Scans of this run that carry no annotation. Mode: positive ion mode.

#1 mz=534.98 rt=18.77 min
516.9683:100 516.2369:44 489.2144:20 499.0807:15 471.3590:13 407.0809:12 490.0338:10 388.9373:9 498.2514:9 472.5178:7 390.2977:6 263.1074:5 406.2181:4 358.1032:4 458.2769:4 308.2948:4 475.1507:4 370.1935:3 228.0790:3 453.2051:3 349.1028:3 385.1680:3 455.0084:2 484.0824:2 423.1861:2 419.1821:2 177.0818:2 491.0039:2

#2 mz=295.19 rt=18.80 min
277.0393:100 239.0945:20 221.0396:14 259.1768:8 235.1808:7 249.1201:7 267.1897:4 278.1420:4 193.0267:3 137.0446:3 179.0540:3 211.1154:2 262.9696:2 237.1501:2

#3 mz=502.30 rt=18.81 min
484.2568:100 485.2314:37 375.2225:32 466.2177:24 323.3206:20 467.3223:19 439.1634:19 374.3820:16 213.2159:15 456.3284:13 322.7797:12 329.2234:12 457.1176:12 458.3224:11 231.1940:10 421.2382:9 357.4402:8 386.9142:8 434.2856:8 337.7632:8 404.2963:7 445.2827:7 333.0292:7 483.1829:7 304.9422:7 420.0016:7 223.0197:6 439.9445:6

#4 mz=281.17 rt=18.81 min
263.0671:100 235.2358:13 253.2320:12 245.1563:7 264.1211:6 221.1210:6 207.1151:6 223.1171:6 249.0235:5 239.0962:4 237.0971:4 183.2242:3 219.0705:3 179.0188:3 217.0981:3 165.0102:3 211.0586:3 185.1312:2 226.8410:2 203.1252:2

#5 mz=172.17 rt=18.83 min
130.0074:100 115.9702:39 154.0516:14 112.0869:4 59.9511:4 157.2043:4 89.0384:3 144.1582:3 113.9786:3 130.9226:2

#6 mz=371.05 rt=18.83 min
244.0889:100 353.0779:86 243.1723:79 187.0798:65 229.0966:65 215.0709:28 227.1645:19 325.0750:18 315.0850:17 352.1923:17 335.0714:17 225.1183:16 226.1054:16 201.1623:12 311.0511:12 173.0913:7 188.0706:7 329.1176:6 339.1481:6 215.9743:6 327.2445:5 195.0306:5 175.0772:5 211.0968:4 207.0119:4 283.2662:3 228.2756:3 342.9642:3

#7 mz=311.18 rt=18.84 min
293.0546:100 255.0462:38 237.0557:20 157.0101:17 174.9666:10 265.1452:6 275.0380:4 283.2032:4 118.9913:3 311.1765:3 182.9300:2 251.1679:2

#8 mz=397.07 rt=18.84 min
379.0152:100 251.0533:16 351.1185:14 361.0794:12 378.2123:9 252.9774:7 320.7986:6 201.2242:6 338.9739:5 333.0379:5 159.1444:4 190.2312:4 252.0197:4 368.8902:3 338.1037:3 235.0857:3 161.0145:3 262.9576:3 269.2498:2 353.2257:2 333.8044:2 203.1541:2 350.0746:2 335.0798:2 352.1865:2 354.8448:2 237.1474:2

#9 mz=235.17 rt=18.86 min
217.1404:100 193.2057:29 179.0418:26 189.1217:20 175.0251:17 176.9790:12 207.0670:11 199.0586:9 160.9097:7 164.9138:7 190.9962:6 121.0564:6 220.2147:5 133.0631:5 162.9394:5 147.1574:4 153.0595:4 159.0711:3 190.1404:3 109.0394:3 123.0197:3 218.1366:3 176.0085:3 127.0293:2 82.9871:2

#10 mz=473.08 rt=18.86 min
455.0559:100 454.2053:28 437.2424:27 427.2522:17 315.2124:15 276.9111:15 345.0253:13 327.0609:11 409.1074:10 428.1382:9 436.3034:9 297.2138:7 413.2262:7 309.1651:6 391.0288:5 411.2902:5 279.0744:4 429.3138:4 406.7533:4 310.1357:4 439.9783:4 385.0736:3 453.6930:3 346.0716:3 189.1573:3 367.1012:3 443.1449:3 431.2826:3

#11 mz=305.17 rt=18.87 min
287.1407:100 162.9554:22 247.0810:11 259.0406:10 269.1229:8 245.0757:6 286.0629:4 231.0606:4 287.9626:4 261.1447:3 273.1731:3 135.1407:3 241.1587:2 175.0294:2 277.1086:2 243.1852:2 153.0703:2 249.1361:2 213.1398:2

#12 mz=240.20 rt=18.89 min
130.0489:100 128.1269:10 223.1468:10 222.0621:9 110.8991:8

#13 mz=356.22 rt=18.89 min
311.1590:100 338.1168:60 339.0909:21 310.1226:9 296.1382:8 293.0405:8 337.2596:5 321.1974:5 282.2199:4 240.0650:3 327.9735:3 218.2022:3 265.8822:3 313.1850:3 229.2139:3 196.1301:3 215.1803:2 341.3651:2 320.2443:2 334.9009:2 294.3466:2

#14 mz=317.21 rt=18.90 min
299.0562:100 271.0995:39 281.2748:17 229.1221:11 243.1862:9 257.1150:8 289.2072:6 299.9619:6 255.2647:6 273.1429:6 253.1186:5 175.0221:5 235.1730:4 271.9542:4 261.0824:4 275.0004:4 215.1012:4 285.0583:3 239.1867:3 259.2209:3 189.0574:3 263.0645:3 217.1911:3 201.1916:3 149.0409:3 246.9921:2 199.0474:2 207.2562:2

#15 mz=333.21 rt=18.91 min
315.0887:100 277.0190:20 297.1451:20 287.1187:18 269.2648:9 273.1740:7 305.1498:5 245.0530:4 275.1311:3 291.1400:3 243.1691:3 288.8465:3 271.1392:3 316.1255:3 205.1410:2 288.1606:2 109.0552:2 314.1428:2

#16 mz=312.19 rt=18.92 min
294.0423:100 255.9899:31 238.0040:22 158.0417:19 175.9671:12 255.0184:11 157.0388:10 174.9439:9 236.9768:8 295.0077:6 276.0437:5 266.0727:4 131.9446:3 266.9770:3 252.1163:3 212.2612:2 268.0855:2

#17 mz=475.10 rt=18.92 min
457.1178:100 456.0636:46 439.1252:16 411.2126:9 431.2561:9 429.0757:7 347.2401:6 328.9673:6 438.2956:5 430.3401:4 413.2457:4 397.1440:4 443.2008:4 445.1526:4 410.2325:3 428.1915:3 348.0843:3 415.2101:3 331.2903:3 437.7849:3 420.4998:3 429.7449:3 383.2208:3 351.8887:3 288.2958:3 375.1158:3 447.3202:2 287.0837:2

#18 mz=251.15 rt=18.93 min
233.0275:100 201.1647:52 205.0477:15 223.1248:10 215.1364:9 209.1146:9 191.2150:8 193.0639:6 207.1006:5 189.1354:5 175.1693:5 173.2210:5 179.1756:4 161.1132:4 219.0493:4 122.8876:4 146.8460:3 135.0852:3 177.0726:3 234.0515:3 181.1628:3 145.0000:3 195.1426:3 159.0642:3 121.0224:3 163.2009:3 187.1709:2 199.2263:2

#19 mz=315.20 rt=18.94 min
297.1104:100 269.1027:43 241.0397:22 287.1874:11 259.0946:8 279.1105:8 255.1668:8 251.0273:6 271.2339:5 201.1331:4 297.9758:4 161.1491:4 273.2809:4 192.9843:4 183.1607:3 203.0754:3 270.0051:3 225.1911:3 136.9679:3 227.2621:3 253.0037:3 185.1359:3 187.0973:2 241.7322:2 257.0731:2 243.2211:2 245.2516:2

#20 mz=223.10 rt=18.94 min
176.9469:100 205.0573:72 163.0438:30 195.1020:14 181.0448:8 165.0564:5 178.8169:5 149.1707:4 206.9418:3 203.8470:3 191.0216:3 147.1024:3 153.1160:3 137.1207:3 193.0729:3 88.0774:3 176.0256:3 119.1036:2 205.9922:2 164.1633:2 166.9630:2 178.1650:2

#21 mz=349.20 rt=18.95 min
331.0869:100 303.3517:17 313.1296:13 305.2910:11 332.1657:8 289.1382:7 221.1358:5 321.2424:5 257.0440:4 285.2632:4 274.7813:4 307.1880:4 291.2172:4 295.1563:4 287.2276:3 302.7847:3 319.3046:3 204.0935:3 261.1911:3 330.1661:3 179.1205:3 267.2841:3 202.9887:2 249.3124:2 265.2542:2

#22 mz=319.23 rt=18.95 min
301.1580:100 283.0731:29 273.1347:19 249.0827:12 255.3182:8 191.1451:6 241.1508:6 196.9963:5 223.0851:5 291.2551:4 259.2021:4 217.1255:4 147.0516:3 301.8897:3 277.2012:3 227.1973:3 220.9498:3 231.2511:3 245.2112:3 183.0987:3 257.2131:3 247.1493:3 189.1712:3 275.2757:3 271.1022:3 263.0876:2 219.0768:2 243.1974:2

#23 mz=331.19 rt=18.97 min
313.1323:100 295.2148:21 285.1624:16 267.1473:7 287.2212:7 303.1293:6 203.1033:6 271.2785:5 257.2500:5 239.1274:4 161.1452:4 299.1729:4 274.8547:3 286.1428:3 277.1009:3 314.0908:3 249.0726:3 229.0259:3 204.0630:3 241.0714:3 253.0299:3 243.1736:2 187.2091:2 221.0305:2 199.2242:2 237.0472:2 289.0710:2 268.9325:2

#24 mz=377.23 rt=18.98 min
359.0706:100 331.2153:19 313.1242:13 341.3225:10 358.2489:10 315.2376:9 319.0426:9 317.1309:8 332.0155:8 249.1156:7 349.1878:6 289.0537:5 231.0856:5 345.2429:4 333.1715:4 299.0920:4 250.1795:3 191.2109:3 248.1739:3 270.9603:3 233.1569:3 231.9518:3 219.0735:3 261.1826:3 257.2529:3 279.0827:3 159.1345:3 323.2413:3

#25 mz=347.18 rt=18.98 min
329.1260:100 301.0789:22 311.2103:13 214.2531:7 319.0101:6 174.1228:6 218.9471:5 287.1912:4 330.1630:4 289.0317:4 259.1706:4 265.0577:4 283.0912:4 328.1840:3 269.2048:3 175.0690:3 231.1743:3 261.1008:3 293.1116:3 241.1336:2 207.2436:2 303.1093:2 145.0451:2 203.0415:2 219.9944:2

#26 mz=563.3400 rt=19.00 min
545.2072:100 419.2329:41 527.2249:26 546.1249:16 519.3369:15 544.3422:14 528.0684:9 481.9889:8 487.2524:8 517.0582:7 377.0835:7 249.1517:7 505.3327:7 475.3036:6 436.2220:6 394.8081:5 517.9438:5 499.0689:5 471.4329:4 389.1238:4 435.4272:4 381.0912:4 535.2501:4 403.0861:4 500.0034:4 459.3463:4 331.2914:4 397.0789:3

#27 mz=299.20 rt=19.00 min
281.1121:100 145.0236:71 253.1371:31 263.1174:20 171.0714:17 211.0648:15 271.0226:12 239.0647:12 257.0493:10 147.0851:10 197.0849:9 161.0404:8 284.1021:8 241.2310:8 225.1585:6 281.9584:6 119.0601:6 243.0263:6 183.0151:6 193.2087:5 158.9600:5 143.1302:5 229.1609:4 163.0821:4 254.2965:4 184.9472:4 235.1969:4 254.9540:3

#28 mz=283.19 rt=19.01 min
265.0414:100 247.0854:12 226.9569:12 225.0509:10 223.0643:8 236.7401:8 265.9465:7 241.0721:7 237.2868:5 194.9497:5 255.0716:5 251.1137:4 226.1662:4 249.2516:4 209.9706:4 229.2170:4 199.0272:3 238.2907:3 155.0454:3 239.2516:3 254.2188:3 213.2514:2 134.0063:2 209.1211:2 196.0884:2

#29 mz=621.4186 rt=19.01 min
621.4199:100 603.2145:21 585.1337:8 559.2209:5 603.8284:5 602.5881:5 505.2354:5 575.2202:4 532.8709:3 546.4421:3 480.2529:3 563.1713:3 561.3674:3 476.2366:3 493.0412:2 447.7125:2 604.3396:2 575.9941:2 557.0897:2 549.1059:2 410.9656:2 281.1004:2 547.4514:2 563.8148:2 539.6508:2 465.1566:2 585.9421:2 430.0669:2

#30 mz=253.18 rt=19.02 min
235.0447:100 106.9302:20 217.0829:16 207.0914:9 124.9856:9 122.9628:9 236.0708:7 210.9949:6 225.0172:5 189.0897:5 192.8374:5 195.0960:5 197.1607:5 201.0500:4 175.0116:4 151.1370:4 161.2009:3 209.0199:3 179.1307:2 234.2703:2 177.0576:2 111.0477:2 165.0432:2 157.0871:2

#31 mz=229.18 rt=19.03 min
210.9715:100 201.1735:12 173.0962:7 187.0586:7 183.1904:5 169.1363:4 185.0834:4 123.1040:4 159.1739:3 211.8951:3 194.1043:2 170.1576:2 155.1285:2

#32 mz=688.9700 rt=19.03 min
670.1707:100 671.1172:58 652.1406:47 652.7992:22 644.2320:20 557.6143:18 427.4781:17 584.1242:17 643.1548:17 657.4072:17 625.2026:14 387.3664:13 592.3804:13 645.3565:13 600.1579:11 606.9893:11 341.2538:8 573.2327:8 347.0876:8 634.1813:8 333.3919:7 451.1325:7 519.1162:7 587.9713:6 277.3182:6 628.1749:6 556.3157:6 221.1453:6

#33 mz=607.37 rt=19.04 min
463.2459:100 589.0612:71 464.3400:20 571.1831:15 563.4686:13 545.2002:12 590.4872:12 560.9619:10 589.8665:8 525.0039:8 588.3476:8 339.2346:7 543.3315:7 363.9952:6 587.5469:6 419.1574:6 570.6494:5 554.1995:5 452.0007:5 531.2839:5 562.4752:4 544.3366:4 565.3417:4 461.1223:4 491.2493:4 557.4232:4 437.4873:4 559.7020:3

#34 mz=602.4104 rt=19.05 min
585.2712:100 584.1122:40 171.1027:17 566.0269:9 558.1931:7 557.0314:6 302.9422:6 475.4095:6 265.1915:5 557.6198:4 521.1953:4 539.3942:3 567.4106:3 256.0221:3 409.2394:3 415.1958:3 512.5691:3 474.4192:3 214.8107:2 484.5516:2 277.1649:2 553.9816:2

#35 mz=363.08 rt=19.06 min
345.0055:100 218.0671:20 344.1250:15 327.1227:15 235.2428:14 305.1890:13 317.0642:11 281.1651:11 217.0957:10 303.1127:9 331.1542:8 261.0793:6 236.0429:6 189.0120:5 175.1922:4 319.0697:4 207.1811:3 221.2006:3 298.9476:3 335.2777:3 275.1970:3 285.0803:3 282.1989:3 199.0403:3 271.2023:3 301.2899:3 289.2459:3 253.1291:3

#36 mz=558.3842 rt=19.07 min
541.1912:100 540.3505:91 171.2008:30 495.0686:17 360.9571:11 515.5610:9 513.1306:9 412.2960:8 526.1428:8 522.1531:8 431.1095:8 485.6834:8 530.2340:8 539.7433:8 523.2943:7 548.5912:7 514.3203:7 452.1339:7 489.0313:7 516.5964:6 434.8587:6 494.1704:6 531.5220:5 511.4921:5 417.4859:4 394.2959:4 308.1616:4 377.3202:4

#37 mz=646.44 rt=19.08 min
629.1261:100 628.1038:38 611.0884:17 565.4516:11 418.9991:9 601.0153:9 602.4816:8 334.3048:8 500.7931:6 585.2234:6 603.3044:6 513.0873:5 459.5435:5 609.8589:4 583.3797:4 637.2794:4 627.4888:4 321.3275:4 518.5968:3 446.4108:3 571.1404:3 519.2788:3 566.1208:3 411.4817:3 575.4084:3 502.3218:3 361.2263:3 347.1271:3

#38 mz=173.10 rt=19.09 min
145.0219:100 94.9135:59 142.9915:21 154.9677:20 130.9705:19 131.8404:12 130.0631:10 128.9025:6 66.9661:5 157.9931:4 116.0442:3 116.8892:3

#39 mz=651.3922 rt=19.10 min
633.0580:100 507.2148:65 615.2657:21 634.3096:15 607.2933:12 310.8733:11 256.8759:10 523.4219:9 556.0756:8 487.0216:7 352.7943:7 619.2620:7 568.8281:7 524.1719:7 563.4926:7 245.2476:6 457.2303:6 615.8340:6 431.1629:6 411.0934:5 591.3534:5 215.1772:5 327.8863:5 329.2579:5 570.0891:5 508.1859:4 623.1999:4 249.0103:4

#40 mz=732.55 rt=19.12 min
714.1803:100 715.1650:49 650.0894:15 651.9871:15 651.2795:15 696.1566:13 603.0260:13 605.5365:12 485.2974:12 571.2435:12 605.0361:12 670.3144:11 624.3077:11 694.8898:10 724.1487:10 700.0470:10 674.4384:10 713.3928:10 704.1799:10 451.4928:10 613.1373:9 685.9681:9 678.1863:9 433.3375:9 643.9021:9 558.6714:9 510.5644:8 319.1625:8

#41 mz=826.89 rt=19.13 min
808.4582:100 809.3142:46 791.3704:40 511.8243:40 790.4078:36 745.1252:33 459.0833:33 755.2981:32 782.9246:30 663.4969:29 614.8046:28 795.7655:27 318.2696:26 650.1665:21 696.3759:19 489.1194:18 642.2614:17 613.9915:17 780.9924:16 365.0118:15 492.8330:14 770.5026:13 751.9514:11 787.4592:10 343.0283:10 782.2100:9 367.2749:9 764.2876:9

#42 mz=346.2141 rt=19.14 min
292.2560:100 172.0689:46 328.0297:41 246.1193:19 310.2651:13 327.2235:6 329.0839:6 155.1647:5 275.3416:5 301.1566:4 300.0264:4 302.3186:4 292.8106:3 318.0361:3 314.1542:3 286.1526:2 258.1317:2 299.2445:2 311.1850:2 201.1585:2

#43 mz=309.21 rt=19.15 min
291.1256:100 273.0498:14 309.2109:12 263.1375:7 267.2037:5 249.1094:5 292.0200:5 281.2310:4 290.1905:4 277.0669:4 259.3265:3 207.0596:3 245.2885:3 221.1801:3 265.1211:3 213.1392:3 253.0098:3 251.0758:2 239.1616:2

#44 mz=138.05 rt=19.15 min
95.8908:100 96.8793:50 110.0043:33 119.9269:28 120.8936:20 69.0507:8 81.9568:5 109.0350:3

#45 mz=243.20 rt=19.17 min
225.0240:100 207.1241:73 189.1919:10 215.1653:5 201.0853:5 197.1629:4 211.1926:4 198.0626:3 169.0085:3 165.1869:3 182.9202:3 228.1649:2 199.1633:2 226.1563:2

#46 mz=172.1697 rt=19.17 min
130.0505:100 116.0132:37 154.0946:12 155.0702:10 89.0018:5 89.9908:5 111.9705:4 126.0674:3 130.9748:3 100.9314:3 157.0628:3 100.0130:3 59.8875:2 113.0584:2

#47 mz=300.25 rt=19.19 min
255.1539:100 283.0893:44 282.1362:20 254.1619:10 237.1407:5 241.0995:5 272.2037:4 240.1962:4 258.1969:3 264.2550:2 265.2783:2

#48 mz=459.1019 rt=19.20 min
441.0469:100 277.0176:25 423.1732:23 440.1626:22 283.1448:19 413.1500:15 265.0762:8 410.9134:7 237.1912:6 301.1485:6 331.3194:6 313.1894:6 395.0807:6 441.6758:5 399.0819:5 415.2978:5 209.2623:5 294.8401:5 332.1933:5 422.1389:4 387.3494:4 405.1057:4 357.0613:3 296.2537:3 365.2654:3 250.2579:3 314.0487:3 449.7136:3

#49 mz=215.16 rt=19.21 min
197.0806:100 173.0224:18 158.9635:9 187.1716:8 144.9796:6 169.0294:5 171.0272:4 146.9245:2

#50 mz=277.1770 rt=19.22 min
259.1033:100 235.1256:25 231.0122:15 217.0848:15 241.1161:9 221.1394:9 249.1406:6 149.0166:6 207.2101:4 233.2511:4 160.9671:3 219.2032:3 150.0739:3 179.0427:3 213.1768:3 203.1843:3 234.2598:3 199.2090:3 135.0959:3 260.0938:2 223.1577:2 205.1036:2 163.0045:2 232.0740:2 131.0415:2 189.1351:2 218.2038:2

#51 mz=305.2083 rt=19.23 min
287.1274:100 269.2044:17 259.1315:16 247.0891:14 187.1316:10 245.0607:8 263.1491:7 272.9771:7 216.9825:7 241.0766:7 205.0841:6 261.2135:5 277.0519:5 260.1993:5 251.1076:5 145.0098:4 199.1513:3 249.0041:3 203.1303:3 173.0522:3 225.0625:3 123.0746:3 226.8916:3 246.1093:3 286.0015:3 200.9862:3 175.0501:2 270.2919:2

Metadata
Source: Spheciospongia vesparium
Mass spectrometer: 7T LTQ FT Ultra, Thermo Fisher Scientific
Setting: near-shore hard bottom reef
Material: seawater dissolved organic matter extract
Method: reverse phase LC, positive ESI, FT-ICR
Treatment: exhalent seawater
Data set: MetaboLights MTBLS281 - GNPS Sponge exhalent seawater contains a unique chemical profile of dissolved organic matter
MassIVE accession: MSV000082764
